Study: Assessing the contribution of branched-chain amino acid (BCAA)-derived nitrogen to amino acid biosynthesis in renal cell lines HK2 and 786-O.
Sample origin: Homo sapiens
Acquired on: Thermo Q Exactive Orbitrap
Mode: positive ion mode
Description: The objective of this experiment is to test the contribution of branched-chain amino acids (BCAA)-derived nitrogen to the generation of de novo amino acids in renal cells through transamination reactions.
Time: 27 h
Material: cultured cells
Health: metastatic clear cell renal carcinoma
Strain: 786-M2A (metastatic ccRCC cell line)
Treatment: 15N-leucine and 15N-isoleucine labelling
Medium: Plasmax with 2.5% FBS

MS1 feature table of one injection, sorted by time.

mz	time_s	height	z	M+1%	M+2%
592.315	104	3.1e5	-	-	-
548.290	104	2.9e5	-	-	-
578.336	104	2.9e5	-	-	-
254.123	104	2.6e5	-	-	-
444.243	104	2.4e5	-	-	-
636.342	104	2.4e5	-	-	-
146.117	104	2.0e5	-	-	-
198.112	104	2.0e5	-	-	-
400.216	104	1.9e5	-	-	-
191.091	105	1.1e6	-	-	-
328.159	105	1.0e6	-	-	-
279.143	105	9.8e5	-	-	-
284.133	105	6.6e5	-	-	-
230.151	105	6.3e5	-	-	-
192.068	105	5.9e5	-	-	-
229.154	105	5.9e5	-	-	-
296.170	105	5.2e5	-	-	-
203.048	105	5.0e5	-	-	-
261.130	105	4.8e5	-	-	-
170.117	105	4.4e5	-	-	-
116.053	105	3.9e5	-	-	-
144.065	105	3.8e5	-	-	-
344.191	105	3.7e5	-	-	-
247.166	105	3.2e5	-	-	-
269.159	105	3.1e5	-	-	-
190.053	105	3.0e5	-	-	-
174.112	105	3.0e5	-	-	-
177.112	105	2.8e5	-	-	-
188.128	105	2.3e5	-	-	-
173.081	105	2.1e5	-	-	-
103.039	105	1.9e5	-	-	-
126.091	105	1.7e5	-	-	-
398.340	106	8.6e5	-	-	-
109.058	106	8.6e5	-	-	-
226.128	106	7.8e5	-	-	-
267.144	106	6.3e5	-	-	-
167.086	106	6.0e5	-	-	-
172.096	106	4.8e5	-	-	-
229.060	106	4.8e5	-	-	-
367.335	106	4.8e5	-	-	-
231.083	106	4.4e5	-	-	-
196.096	106	3.4e5	-	-	-
122.090	106	2.9e5	-	-	-
260.185	106	2.9e5	-	-	-
257.149	106	2.2e5	-	-	-
228.122	106	2.1e5	-	-	-
132.102	106	2.1e5	-	-	-
246.133	106	2.1e5	-	-	-
215.138	106	2.1e5	-	-	-
128.107	106	2.0e5	-	-	-
269.052	106	1.9e5	-	-	-
156.102	106	1.9e5	-	-	-
248.105	106	1.8e5	-	-	-
261.159	106	1.8e5	-	-	-
147.080	106	1.5e5	-	-	-
252.143	106	1.3e5	-	-	-
194.117	107	5.9e5	-	-	-
355.062	107	5.7e5	-	-	-
176.037	107	3.4e5	-	-	-
168.123	107	2.9e5	-	-	-
225.133	107	2.8e5	-	-	-
125.071	107	2.8e5	-	-	-
125.107	107	2.3e5	-	-	-
304.211	107	2.1e5	-	-	-
257.099	107	2.1e5	-	-	-
202.180	107	1.9e5	-	-	-
429.238	107	1.8e5	-	-	-
142.086	107	1.7e5	-	-	-
271.074	109	5.8e5	-	-	-
196.080	109	3.3e5	-	-	-
212.083	109	2.5e5	-	-	-
128.070	109	2.1e5	-	-	-
443.321	109	1.5e5	-	-	-
112.120	109	1.4e5	-	-	-
435.213	110	7.9e5	1	27	-
146.027	110	7.3e5	-	-	-
195.087	110	6.3e5	-	-	-
386.377	110	2.6e5	-	-	-
112.112	110	1.5e5	-	-	-
325.122	110	1.3e5	-	-	-
461.209	110	1.2e5	-	-	-
630.326	110	1.1e5	-	-	-
324.091	111	5.0e5	-	-	-
244.154	111	4.9e5	-	-	-
305.123	111	4.6e5	-	-	-
184.096	111	4.1e5	-	-	-
453.186	111	3.8e5	-	-	-
258.073	111	3.5e5	-	-	-
158.081	111	2.8e5	-	-	-
221.115	111	2.0e5	-	-	-
368.338	111	1.9e5	-	-	-
223.096	111	1.5e5	-	-	-
115.123	111	1.5e5	-	-	-
203.223	111	1.3e5	-	-	-
172.109	111	1.0e5	-	-	-
112.050	111	1.0e5	-	-	-
155.070	111	9.3e4	-	-	-
139.018	113	1.1e6	-	-	-
191.110	113	7.0e5	-	-	-
193.094	113	4.7e5	-	-	-
